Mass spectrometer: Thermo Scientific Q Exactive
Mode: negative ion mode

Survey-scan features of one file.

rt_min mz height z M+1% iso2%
9.03 130.032 7.8e5 - - -
9.03 101.061 4.8e5 - - -
9.03 106.041 2.8e5 - - -
9.04 130.029 7.3e5 - - -
9.04 119.947 5.5e5 - - -
9.04 103.040 3.4e5 - - -
9.07 101.061 5.0e5 - - -
9.07 87.045 4.8e5 - - -
9.07 130.131 2.7e5 - - -
9.08 87.009 7.0e5 - - -
9.08 73.029 5.3e5 - - -
9.08 125.900 2.2e5 - - -
9.09 115.077 5.9e5 - - -
9.09 201.113 7.0e5 - - -
9.09 101.061 5.4e5 - - -
9.11 130.032 7.7e5 - - -
9.11 125.900 2.6e5 - - -
9.12 119.017 1.0e6 - - -
9.12 87.009 6.2e5 - - -
9.12 126.905 6.1e5 - - -
9.12 103.040 3.6e5 - - -
9.14 126.905 6.4e5 - - -
9.14 130.144 9.2e5 - - -
9.14 115.076 7.2e5 - - -
9.14 106.041 4.1e5 - - -
9.15 123.048 3.6e5 - - -
9.15 74.024 2.3e5 - - -
9.16 92.035 2.9e5 - - -
9.18 74.024 2.1e5 - - -
9.19 119.017 9.2e5 - - -
9.20 87.009 6.3e5 - - -
9.20 92.035 2.9e5 - - -
9.21 103.040 3.6e5 - - -
9.22 123.048 3.5e5 - - -
9.22 73.029 5.1e5 - - -
9.23 130.144 8.4e5 - - -
9.23 115.076 6.9e5 - - -
9.24 131.035 1.8e6 - - -
9.24 119.017 9.9e5 - - -
9.27 140.963 3.7e5 - - -
